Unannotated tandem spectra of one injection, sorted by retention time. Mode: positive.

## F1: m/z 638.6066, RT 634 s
<127.0357, 31>
<136.0617, 45>
<136.1105, 33>
<158.9664, 39>
<226.9528, 100>
<265.8399, 26>
<273.2597, 29>
<301.0563, 43>
<308.8931, 31>
<331.1652, 34>
<338.1075, 31>
<362.9291, 31>
<364.1809, 31>
<430.9106, 81>
<431.9178, 59>
<451.7362, 26>
<611.9288, 30>
<635.4141, 28>

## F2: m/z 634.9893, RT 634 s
<158.0133, 36>
<158.9640, 91>
<177.1228, 27>
<226.9495, 100>
<227.9598, 25>
<235.0200, 26>
<244.8405, 25>
<284.2940, 26>
<294.9380, 29>
<333.2908, 25>
<349.2041, 28>
<362.9260, 75>
<430.9149, 75>
<466.3004, 27>
<495.8471, 25>
<595.8786, 25>
<632.5042, 29>
<633.4764, 54>

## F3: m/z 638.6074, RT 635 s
<163.0688, 47>
<219.1758, 42>
<226.9504, 90>
<252.0423, 45>
<294.9500, 57>
<296.3342, 42>
<362.9233, 100>
<368.8558, 48>
<401.9388, 48>
<430.9123, 89>
<433.9307, 44>
<469.1411, 52>
<477.2623, 44>
<501.3976, 51>
<509.4911, 43>
<558.6462, 52>
<611.8552, 50>
<636.4352, 79>

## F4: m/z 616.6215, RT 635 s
<98.0585, 61>
<132.0618, 84>
<147.0652, 45>
<159.9630, 47>
<173.1409, 46>
<191.1850, 66>
<234.2180, 49>
<294.2424, 72>
<295.2418, 100>
<312.2537, 66>
<330.2570, 66>
<367.2179, 61>
<572.5748, 48>
<580.4982, 86>
<598.4926, 76>
<600.5027, 66>
<614.3282, 68>
<614.8912, 59>

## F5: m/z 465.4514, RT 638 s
<158.9655, 15>
<180.0992, 10>
<223.1269, 10>
<226.9513, 17>
<252.2006, 11>
<276.1760, 11>
<287.9400, 10>
<325.3859, 13>
<386.2559, 15>
<406.9258, 11>
<417.3467, 13>
<424.0021, 11>
<425.3427, 13>
<432.2993, 12>
<463.2740, 28>
<463.3051, 15>
<463.3528, 100>
<463.7831, 17>

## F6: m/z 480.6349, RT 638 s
<129.9912, 82>
<242.2890, 69>
<254.2781, 68>
<256.2921, 57>
<268.2924, 61>
<320.8642, 57>
<333.2877, 76>
<362.9330, 56>
<414.2973, 71>
<437.3475, 65>
<437.3954, 58>
<441.2990, 75>
<442.3748, 75>
<447.7907, 86>
<450.2408, 78>
<455.0293, 60>
<463.3663, 61>
<465.3561, 100>

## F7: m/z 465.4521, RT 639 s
<122.0591, 12>
<183.0329, 13>
<226.9500, 29>
<242.2843, 28>
<245.1462, 12>
<250.7775, 12>
<258.9966, 13>
<355.8032, 13>
<399.2429, 13>
<421.3466, 14>
<427.3594, 18>
<448.3892, 12>
<462.3409, 18>
<463.2693, 35>
<463.3046, 21>
<463.3544, 100>
<463.5109, 22>
<463.7837, 23>

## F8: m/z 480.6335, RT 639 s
<205.1199, 25>
<205.8074, 27>
<226.1575, 27>
<247.0850, 31>
<256.3119, 28>
<260.2503, 30>
<315.1685, 34>
<323.8407, 26>
<346.9586, 25>
<393.2691, 26>
<399.0879, 27>
<413.2679, 24>
<435.2756, 25>
<441.2965, 100>
<442.2869, 37>
<443.7490, 25>
<461.3682, 34>
<468.0692, 24>

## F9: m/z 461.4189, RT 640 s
<149.0298, 67>
<158.9646, 84>
<175.9650, 73>
<196.1788, 53>
<207.8853, 48>
<215.1380, 54>
<226.9471, 100>
<245.1836, 53>
<302.9071, 49>
<304.0928, 49>
<326.2231, 49>
<346.2621, 54>
<359.6537, 56>
<384.1938, 64>
<387.7399, 72>
<395.2567, 58>
<423.3633, 48>
<459.3196, 79>

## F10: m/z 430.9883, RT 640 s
<158.9642, 13>
<191.1798, 4>
<226.9505, 100>
<227.9536, 5>
<293.0653, 4>
<318.8677, 7>
<320.8611, 5>
<321.8562, 4>
<352.2908, 4>
<362.9178, 4>
<368.3329, 4>
<380.8076, 4>
<390.8614, 5>
<411.3932, 5>
<428.2295, 5>
<428.3036, 4>
<428.4272, 4>
<429.3187, 12>

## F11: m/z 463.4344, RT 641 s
<142.9366, 13>
<158.9681, 17>
<200.9741, 12>
<226.9501, 25>
<233.1905, 13>
<242.2836, 24>
<251.1400, 17>
<258.1581, 19>
<275.1651, 15>
<317.7032, 13>
<320.9642, 14>
<363.2783, 13>
<393.0244, 13>
<395.0114, 15>
<397.0311, 12>
<443.3825, 15>
<461.2442, 12>
<461.3405, 100>

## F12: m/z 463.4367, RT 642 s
<97.1008, 34>
<158.9636, 74>
<159.9655, 34>
<213.2154, 36>
<215.0880, 30>
<224.1265, 41>
<226.9502, 100>
<243.2860, 35>
<247.1502, 33>
<250.8873, 35>
<275.1678, 31>
<293.1806, 30>
<343.3347, 35>
<368.0039, 32>
<421.3094, 56>
<431.3600, 38>
<460.3206, 30>
<461.3349, 61>

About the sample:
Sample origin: Cyanobacteria
Instrument: maXis
Preparation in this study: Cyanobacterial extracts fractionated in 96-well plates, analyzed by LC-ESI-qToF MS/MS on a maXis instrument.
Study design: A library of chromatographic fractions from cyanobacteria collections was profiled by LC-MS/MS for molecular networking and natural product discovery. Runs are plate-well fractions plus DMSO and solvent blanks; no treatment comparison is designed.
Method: LC-ESI-qToF MS/MS, maXis
Title: Cyanobacteria
